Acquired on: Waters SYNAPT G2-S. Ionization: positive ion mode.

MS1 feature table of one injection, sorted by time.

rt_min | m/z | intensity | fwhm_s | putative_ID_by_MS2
2.53 | 195.064 | 5.9e3 | 12 |
2.53 | 276.085 | 5.7e3 | 20 |
2.53 | 335.074 | 4.4e3 | 16 |
2.53 | 135.117 | 3.8e3 | 34 |
2.53 | 191.107 | 3.7e3 | 24 |
2.53 | 463.120 | 3.6e3 | 20 |
2.53 | 353.085 | 3.3e3 | 34 |
2.61 | 225.111 | 2.0e5 | 17 |
2.61 | 369.152 | 1.5e5 | 20 |
2.61 | 135.045 | 3.5e4 | 20 |
2.61 | 130.050 | 2.6e4 | 17 |
2.61 | 328.212 | 2.1e4 | 17 |
2.61 | 129.067 | 1.1e4 | 17 |
2.61 | 443.189 | 9.8e3 | 34 |
2.61 | 149.097 | 7.9e3 | 17 |
2.61 | 427.157 | 7.4e3 | 29 |
2.61 | 355.100 | 5.7e3 | 16 |
2.61 | 107.086 | 4.6e3 | 24 |
2.61 | 247.095 | 4.3e3 | 37 |
2.61 | 411.127 | 4.2e3 | 25 |
2.61 | 249.112 | 4.0e3 | 46 |
2.61 | 167.107 | 3.9e3 | 17 |
2.61 | 471.219 | 3.8e3 | 24 |
2.61 | 251.126 | 3.4e3 | 41 |
2.61 | 373.147 | 3.2e3 | 20 |
2.67 | 211.145 | 1.0e5 | 20 |
2.67 | 241.105 | 7.2e4 | 20 |
2.67 | 374.085 | 1.8e4 | 17 |
2.67 | 383.131 | 9.7e3 | 74 |
2.67 | 330.227 | 9.5e3 | 20 |
2.67 | 207.064 | 6.1e3 | 24 |
2.67 | 289.088 | 5.8e3 | 20 |
2.67 | 266.103 | 5.3e3 | 37 |
2.67 | 263.090 | 3.9e3 | 34 |
2.67 | 137.097 | 2.9e3 | 20 |
2.75 | 451.194 | 2.8e4 | 17 |
2.75 | 237.074 | 2.1e4 | 17 |
2.75 | 177.128 | 1.7e4 | 12 |
2.75 | 199.022 | 1.2e4 | 17 |
2.75 | 429.211 | 1.0e4 | 24 |
2.75 | 217.159 | 6.9e3 | 13 |
2.75 | 176.071 | 4.9e3 | 12 |
2.81 | 232.986 | 6.2e4 | 12 |
2.81 | 206.079 | 1.3e4 | 17 |
2.81 | 151.076 | 1.1e4 | 17 |
2.81 | 193.086 | 1.0e4 | 20 |
2.81 | 109.065 | 8.8e3 | 20 |
2.89 | 344.207 | 2.4e4 | 29 |
2.89 | 397.110 | 1.7e4 | 15 |
2.89 | 137.060 | 1.0e4 | 15 |
2.89 | 221.079 | 8.8e3 | 12 |
2.89 | 133.102 | 6.8e3 | 15 |
2.89 | 233.080 | 4.5e3 | 24 |
2.89 | 119.086 | 3.5e3 | 49 |
2.95 | 399.126 | 3.8e4 | 17 |
2.95 | 407.095 | 1.8e4 | 17 |
2.95 | 223.095 | 1.7e4 | 20 |
2.95 | 130.050 | 1.0e4 | 17 |
2.95 | 427.194 | 1.0e4 | 12 |
2.95 | 240.123 | 9.3e3 | 25 |
2.95 | 471.218 | 6.9e3 | 17 |
2.95 | 359.131 | 5.3e3 | 17 |
2.95 | 227.126 | 4.6e3 | 24 |
2.95 | 129.067 | 4.0e3 | 17 |
2.95 | 111.081 | 3.9e3 | 15 |
2.95 | 425.139 | 3.2e3 | 25 |
2.95 | 307.116 | 3.1e3 | 17 |
3.01 | 239.089 | 3.2e4 | 20 |
3.01 | 302.143 | 1.7e4 | 15 |
3.01 | 451.193 | 1.2e4 | 15 |
3.01 | 207.101 | 9.5e3 | 24 |
3.01 | 272.186 | 8.1e3 | 25 |
3.01 | 149.060 | 6.9e3 | 15 |
3.01 | 189.092 | 3.0e3 | 20 |
3.09 | 521.235 | 3.6e4 | 25 |
3.09 | 287.201 | 2.3e4 | 29 |
3.09 | 241.105 | 9.5e3 | 29 |
3.09 | 395.133 | 7.4e3 | 25 |
3.09 | 323.158 | 6.7e3 | 13 |
3.09 | 230.079 | 5.9e3 | 69 |
3.09 | 209.080 | 5.2e3 | 29 |
3.09 | 353.119 | 4.0e3 | 20 |
3.09 | 399.165 | 3.9e3 | 17 |
3.09 | 123.081 | 3.7e3 | 32 |
3.09 | 421.147 | 3.5e3 | 37 |
3.09 | 469.167 | 3.4e3 | 29 |
3.09 | 304.154 | 3.1e3 | 25 |
3.09 | 407.131 | 3.0e3 | 69 |
3.09 | 461.105 | 2.8e3 | 25 |
3.15 | 304.212 | 1.1e5 | 20 |
3.15 | 191.071 | 6.4e4 | 20 | C11H11O3+
3.15 | 267.121 | 1.9e4 | 17 |
3.15 | 393.115 | 9.8e3 | 21 |
3.15 | 291.131 | 7.0e3 | 29 |
3.15 | 163.076 | 6.6e3 | 17 |
3.15 | 365.121 | 3.6e3 | 20 |
3.15 | 209.116 | 3.5e3 | 32 |
3.15 | 217.085 | 2.9e3 | 12 |
3.23 | 387.162 | 1.4e4 | 13 |
3.23 | 285.189 | 1.3e4 | 20 |
3.23 | 327.105 | 1.1e4 | 25 |
3.23 | 463.157 | 1.1e4 | 21 |
3.23 | 225.111 | 7.7e3 | 29 |
3.23 | 311.147 | 6.2e3 | 29 |
3.23 | 248.090 | 6.1e3 | 17 |
3.23 | 449.178 | 5.0e3 | 20 |
3.23 | 107.049 | 4.7e3 | 25 |
3.23 | 427.157 | 2.9e3 | 40 |
3.29 | 483.146 | 1.2e4 | 20 |
3.29 | 253.105 | 5.4e3 | 17 |
3.29 | 300.088 | 5.1e3 | 17 |
3.29 | 309.131 | 4.7e3 | 25 |
3.29 | 130.066 | 3.1e3 | 17 |
3.37 | 346.222 | 5.1e4 | 15 |
3.37 | 345.152 | 4.6e4 | 20 |
3.37 | 287.147 | 3.5e3 | 28 |
3.37 | 305.185 | 2.8e3 | 12 |
3.43 | 411.198 | 2.2e4 | 12 |
3.43 | 332.243 | 1.8e4 | 20 |
3.43 | 135.044 | 1.2e4 | 17 |
3.43 | 232.058 | 6.8e3 | 15 |
3.43 | 235.169 | 4.9e3 | 17 |
3.43 | 269.137 | 3.4e3 | 17 |
3.43 | 239.127 | 3.2e3 | 20 |
3.43 | 455.224 | 3.0e3 | 24 |
3.48 | 221.079 | 5.9e4 | 15 |
3.48 | 181.086 | 2.4e4 | 28 |
3.48 | 337.090 | 1.6e4 | 37 |
3.48 | 135.081 | 1.4e4 | 15 |
3.48 | 462.233 | 1.1e4 | 24 |
3.48 | 407.095 | 9.6e3 | 15 |
3.48 | 272.186 | 7.1e3 | 17 |
3.48 | 163.076 | 5.2e3 | 15 |
3.48 | 209.080 | 4.9e3 | 15 |
3.56 | 349.089 | 6.7e4 | 13 |
3.56 | 391.100 | 1.4e4 | 17 |
3.56 | 385.146 | 1.1e4 | 49 |
3.56 | 199.022 | 1.1e4 | 17 |
3.56 | 225.110 | 1.1e4 | 17 |
3.56 | 328.212 | 6.9e3 | 17 |
3.56 | 151.076 | 6.6e3 | 17 |
3.56 | 303.200 | 3.8e3 | 20 |
3.56 | 130.050 | 3.8e3 | 17 |
3.56 | 367.137 | 3.6e3 | 49 |
3.62 | 170.061 | 4.0e5 | 13 |
3.62 | 359.131 | 2.3e4 | 25 |
3.62 | 115.055 | 1.6e4 | 13 |
3.62 | 267.121 | 1.1e4 | 17 |
3.62 | 358.222 | 5.3e3 | 32 |
3.62 | 461.104 | 4.0e3 | 25 |
3.70 | 130.066 | 6.0e4 | 13 |
3.70 | 483.146 | 4.3e4 | 32 |
3.70 | 207.101 | 8.4e3 | 17 |
3.70 | 307.115 | 6.0e3 | 17 |
3.70 | 497.125 | 4.9e3 | 25 |
3.70 | 477.136 | 4.0e3 | 24 |
3.70 | 249.111 | 3.9e3 | 24 |
3.70 | 173.079 | 3.7e3 | 32 |
3.70 | 304.158 | 3.4e3 | 25 |
3.76 | 383.131 | 5.0e4 | 17 |
3.76 | 481.131 | 1.8e4 | 12 |
3.76 | 223.096 | 4.6e3 | 17 |
3.76 | 165.055 | 3.9e3 | 17 |
3.76 | 413.214 | 3.7e3 | 12 |
3.84 | 131.049 | 1.8e5 | 17 | C9H7O+
3.84 | 103.055 | 1.0e5 | 12 |
3.84 | 118.066 | 1.0e4 | 15 |
3.84 | 269.136 | 9.6e3 | 15 |
3.84 | 425.143 | 6.7e3 | 17 |
3.84 | 263.089 | 6.5e3 | 15 |
3.84 | 421.110 | 3.7e3 | 17 |
3.84 | 113.987 | 3.3e3 | 32 |
3.84 | 271.152 | 3.0e3 | 37 |
3.84 | 326.196 | 2.9e3 | 48 |
3.90 | 273.076 | 1.0e4 | 24 |
3.90 | 425.177 | 4.5e3 | 17 |
3.90 | 421.146 | 4.0e3 | 25 |
3.90 | 423.126 | 3.1e3 | 45 |
3.96 | 185.115 | 5.1e3 | 17 |
4.04 | 399.162 | 4.4e3 | 16 |
4.04 | 471.183 | 3.8e3 | 20 |
4.09 | 265.105 | 1.2e4 | 23 |
4.09 | 197.081 | 1.2e4 | 20 |
4.09 | 161.060 | 1.2e4 | 16 |
4.09 | 333.131 | 4.4e3 | 32 |
4.09 | 133.065 | 3.4e3 | 16 |
4.17 | 328.212 | 1.6e4 | 17 |
4.17 | 431.131 | 4.1e3 | 24 |
4.17 | 409.147 | 3.9e3 | 17 |
4.23 | 519.219 | 5.7e4 | 25 | C25H36NaO10+
4.23 | 285.185 | 1.6e4 | 12 |
4.31 | 369.152 | 1.5e6 | 15 |
4.31 | 293.148 | 9.9e5 | 12 |
4.31 | 271.166 | 3.1e5 | 12 | C13H23N2O4+
4.31 | 311.149 | 8.6e4 | 15 |
4.31 | 130.050 | 6.1e4 | 12 |
4.31 | 254.139 | 4.0e4 | 12 |
4.31 | 129.067 | 3.3e4 | 12 |
4.31 | 147.077 | 2.9e4 | 12 |
4.31 | 125.097 | 2.9e4 | 12 |
